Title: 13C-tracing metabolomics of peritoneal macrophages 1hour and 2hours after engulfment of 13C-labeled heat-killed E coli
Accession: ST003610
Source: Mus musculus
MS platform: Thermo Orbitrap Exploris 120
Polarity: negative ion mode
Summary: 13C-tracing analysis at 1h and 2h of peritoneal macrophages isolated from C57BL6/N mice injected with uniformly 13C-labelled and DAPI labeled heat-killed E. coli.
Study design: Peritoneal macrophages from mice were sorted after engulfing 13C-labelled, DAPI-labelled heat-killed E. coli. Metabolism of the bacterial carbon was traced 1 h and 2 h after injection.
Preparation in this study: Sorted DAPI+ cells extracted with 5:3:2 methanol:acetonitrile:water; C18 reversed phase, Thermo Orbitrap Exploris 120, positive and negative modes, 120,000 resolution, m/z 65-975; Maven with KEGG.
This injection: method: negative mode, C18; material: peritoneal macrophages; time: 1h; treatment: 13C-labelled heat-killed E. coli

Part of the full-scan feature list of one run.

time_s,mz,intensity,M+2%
176,469.293,7.7e4,-
176,367.273,4.4e5,-
176,591.334,1.8e5,-
176,725.995,1.0e5,-
176,830.586,9.9e4,-
176,402.144,9.4e4,-
176,667.315,7.5e4,-
176,410.294,7.5e4,-
176,711.980,1.4e5,-
176,366.252,8.9e4,-
176,159.942,8.8e4,-
176,662.379,7.9e4,-
177,574.478,3.9e5,-
177,367.246,3.2e5,-
177,389.293,2.5e5,-
177,365.294,9.0e4,-
177,716.524,8.9e4,-
177,121.016,8.0e4,-
177,736.988,9.3e4,-
177,727.548,8.2e4,-
177,153.869,7.5e5,-
177,369.268,5.4e5,-
177,126.905,1.3e5,-
177,573.323,1.2e5,-
177,457.275,8.4e4,-
177,365.297,7.3e4,-
177,804.570,1.4e5,-
177,248.582,1.3e5,-
177,443.268,1.1e5,-
177,794.525,7.9e4,-
178,700.529,2.3e5,-
178,575.482,1.7e5,-
178,682.591,9.8e4,-
178,840.569,9.7e4,-
178,146.035,9.1e4,-
178,103.040,8.0e4,-
178,631.366,7.8e4,-
178,313.165,7.6e4,-
178,242.176,2.1e5,-
178,125.900,1.1e5,-
178,781.572,9.3e4,-
178,828.568,8.4e4,-
178,582.404,8.2e4,-
178,240.077,7.9e4,-
178,383.257,7.6e4,-
178,248.973,1.9e5,-
178,392.317,1.2e5,-
178,538.378,1.2e5,-
178,793.579,1.1e5,-
178,529.297,9.5e4,-
178,307.195,9.2e4,-
178,713.492,8.6e4,-
178,575.248,9.4e4,-
178,822.439,7.4e4,-
179,469.309,1.7e5,-
179,166.994,8.3e4,-
179,699.981,8.0e4,-
179,743.543,2.5e5,-
179,407.060,1.1e5,-
179,723.981,1.1e5,-
179,402.142,1.0e5,-
179,271.287,1.3e5,-
179,715.424,1.1e5,-
180,511.473,7.4e5,-
180,137.892,6.3e5,-
180,369.268,4.8e5,-
180,65.170,1.2e5,-
180,168.989,1.2e5,-
180,301.239,1.0e5,-
180,613.560,1.0e5,-
180,366.251,9.8e4,-
180,468.282,9.0e4,-
180,734.534,8.6e4,-
180,293.175,8.2e4,-
180,489.265,8.0e4,-
180,269.280,7.4e4,-
180,729.626,6.3e5,20
180,65.059,3.7e5,-
180,313.192,2.5e5,-
180,495.318,2.2e5,-
180,561.438,1.7e5,-
180,418.344,1.3e5,-
180,844.643,9.9e4,-
180,725.494,8.8e4,-
180,501.230,8.5e4,-
180,256.233,1.4e5,-
180,789.592,1.2e5,-
180,518.281,1.2e5,-
180,768.553,1.0e5,-
180,484.331,8.8e4,-
180,777.564,7.5e4,-
181,365.279,5.8e5,-
181,367.273,2.9e5,-
181,844.563,1.3e5,-
181,423.145,1.1e5,-
181,185.075,1.1e5,-
181,687.479,1.0e5,-
181,795.573,8.5e4,-
181,761.516,8.5e4,-
181,669.299,8.3e4,-
